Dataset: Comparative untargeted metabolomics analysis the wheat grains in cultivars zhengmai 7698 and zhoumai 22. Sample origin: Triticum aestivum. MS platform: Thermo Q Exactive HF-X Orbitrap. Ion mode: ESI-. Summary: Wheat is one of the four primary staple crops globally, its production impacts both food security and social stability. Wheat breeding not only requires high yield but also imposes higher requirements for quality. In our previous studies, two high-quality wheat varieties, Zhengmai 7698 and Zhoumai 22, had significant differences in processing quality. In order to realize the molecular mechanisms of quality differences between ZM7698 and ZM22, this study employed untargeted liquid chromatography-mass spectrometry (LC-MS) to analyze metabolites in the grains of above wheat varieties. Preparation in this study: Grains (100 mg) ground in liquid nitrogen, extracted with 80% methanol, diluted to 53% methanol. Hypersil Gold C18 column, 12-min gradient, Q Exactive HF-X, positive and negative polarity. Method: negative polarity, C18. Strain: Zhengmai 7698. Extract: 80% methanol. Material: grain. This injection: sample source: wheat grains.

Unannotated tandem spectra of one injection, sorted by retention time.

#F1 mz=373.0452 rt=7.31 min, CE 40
174.9553=100 146.9601=70 304.9139=66 91.0208=64 357.0132=53 327.1497=47 217.0470=46 352.9953=35 225.0103=25 74.9901=21

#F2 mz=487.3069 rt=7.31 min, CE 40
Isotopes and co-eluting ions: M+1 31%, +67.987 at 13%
487.3079=100 443.3166=30 109.0647=23 175.0396=10 371.2951=9 83.0492=7 125.0600=6 283.2644=5 300.9967=5 302.9872=4

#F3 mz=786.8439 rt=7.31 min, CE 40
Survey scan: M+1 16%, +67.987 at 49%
213.8028=100 301.0115=12 300.9710=10 297.3343=6

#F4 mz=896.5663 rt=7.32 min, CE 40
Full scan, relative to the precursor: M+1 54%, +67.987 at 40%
301.0110=100 300.9709=71 120.8480=43 355.0106=43 292.9655=40 351.7427=39

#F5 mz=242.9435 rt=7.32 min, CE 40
174.9554=100 146.9602=75 118.9651=16 197.1906=10 127.1119=6 99.0804=6 215.9796=4 160.9759=3

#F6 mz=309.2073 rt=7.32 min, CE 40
104.9528=100 309.2117=87 241.1809=36 96.9587=29 110.9746=24 291.1971=23 288.9909=22 268.9877=21 240.9922=19 204.9908=16

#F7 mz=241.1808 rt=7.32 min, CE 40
241.1809=100 110.9747=54 104.9528=38 215.2043=33 154.9916=24 220.9857=22 83.0491=16 223.1698=13 197.1931=11 221.0059=8

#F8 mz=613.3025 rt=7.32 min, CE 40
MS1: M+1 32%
300.9992=100 613.3060=78 221.1212=36 175.1363=33 174.9576=31 397.9420=30

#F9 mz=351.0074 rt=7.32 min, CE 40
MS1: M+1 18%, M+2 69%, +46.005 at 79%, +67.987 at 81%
290.9909=100 300.9718=93 96.9599=70 301.0153=64 330.9881=56 302.9902=40 226.9952=39 247.0023=38 221.1926=31 327.2195=28

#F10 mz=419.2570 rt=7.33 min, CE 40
283.2641=100 399.0037=20 152.9966=19 378.9928=14 338.9889=11 301.0056=10 358.9989=10 102.9559=8 192.9728=7 272.1138=6

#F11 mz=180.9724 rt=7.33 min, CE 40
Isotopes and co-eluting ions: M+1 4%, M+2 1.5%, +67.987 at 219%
112.9845=100 101.0244=3 89.0233=3 59.0126=3 71.0127=3 166.0283=2

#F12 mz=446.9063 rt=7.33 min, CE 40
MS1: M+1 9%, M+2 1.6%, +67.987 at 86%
174.9553=100 146.9602=48 242.9434=45 214.9555=11 310.9303=8 112.9842=7 311.1847=6 243.1967=6 118.9655=5 225.0101=3

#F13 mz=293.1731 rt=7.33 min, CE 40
293.1750=100 225.1857=15 214.2410=12 79.9562=10 96.9590=10 89.0232=10 157.0110=6 245.1519=5 252.9935=4 265.1794=4

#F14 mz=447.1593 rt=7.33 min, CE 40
174.9554=100 146.9603=46 242.9434=44 213.7573=10 311.1847=8 112.9846=8 243.1965=8 310.9309=6 118.9655=4 213.7836=4

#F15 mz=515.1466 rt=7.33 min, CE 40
174.9554=100 242.9434=43 146.9603=42 310.9309=14 112.9846=9 311.1840=6 243.2001=4 300.9980=3 118.9664=3 378.9261=2

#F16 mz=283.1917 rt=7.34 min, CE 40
215.7487=100 283.1952=99 221.1911=73 215.1643=70 216.9918=38 59.0130=38 262.9960=26 265.1849=26 166.9926=18 202.9943=16

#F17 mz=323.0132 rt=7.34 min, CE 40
300.9721=100 301.0152=70 302.9888=62 216.9907=44 178.9941=43 305.2139=41 283.0034=37 254.9880=37 96.9596=34 262.9945=32

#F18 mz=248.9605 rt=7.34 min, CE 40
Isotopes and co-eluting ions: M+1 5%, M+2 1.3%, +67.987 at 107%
112.9845=100 180.9725=4

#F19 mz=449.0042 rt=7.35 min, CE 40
449.0026=100 152.9967=68 300.9899=63 78.9585=57 313.2394=31 428.9948=31 112.9852=31 174.9571=30 381.2274=22 368.9976=21

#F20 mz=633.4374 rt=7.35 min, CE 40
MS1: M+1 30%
633.4465=100 301.0043=80 175.0411=47 160.0186=31 504.0388=27 188.0782=24 56.0386=23

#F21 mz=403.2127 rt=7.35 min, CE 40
403.2134=100 382.9934=79 362.9964=69 388.1956=60 314.9921=40 342.9832=30 266.9909=27 301.0054=23 300.9692=22 193.9240=22

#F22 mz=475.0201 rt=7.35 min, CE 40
300.9929=100 455.0131=45 414.9881=42 217.1175=37 176.1831=33 350.8154=32 70.0790=27

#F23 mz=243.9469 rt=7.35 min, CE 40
197.1906=100 127.1119=62 99.0804=60 175.9591=34 241.1805=18 147.9636=17 146.9608=17 198.1945=16 220.8964=13 225.1894=12

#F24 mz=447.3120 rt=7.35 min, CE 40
174.9554=100 242.9434=46 146.9603=45 447.3120=9 215.1749=9 112.9845=8 310.9307=7 311.1842=7 243.1962=6 225.0076=5

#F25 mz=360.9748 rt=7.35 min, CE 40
214.0351=100 293.1747=78 157.0111=66 89.0234=55 300.9966=49 340.9932=23 112.9850=17 320.9982=16 252.9918=12 96.9595=9

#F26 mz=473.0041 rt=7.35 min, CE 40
300.9939=100 473.0011=55 452.9963=19 432.9961=17 182.9774=13 218.9547=12 392.9939=12 242.7761=12 240.1085=12

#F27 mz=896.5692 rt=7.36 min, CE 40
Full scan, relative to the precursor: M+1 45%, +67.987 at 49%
215.0890=100 215.0629=71 301.0035=42 79.0205=13

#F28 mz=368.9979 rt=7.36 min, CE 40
164.9269=100 174.9560=44 300.9895=33 136.9325=32 348.9977=28 232.9166=27 146.9613=20 309.0002=16 328.9872=14 288.9924=13

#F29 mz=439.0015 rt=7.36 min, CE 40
439.0042=100 301.0045=43 418.9913=31 166.9243=28 234.9130=23 379.0002=22 398.9985=21 302.9886=19 260.2356=17 328.3946=17

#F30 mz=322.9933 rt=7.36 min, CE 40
302.9919=100 216.9913=56 178.9930=41 283.0040=36 262.9943=36 186.9405=33 242.9901=33 305.2144=31 300.9830=30 214.9934=29
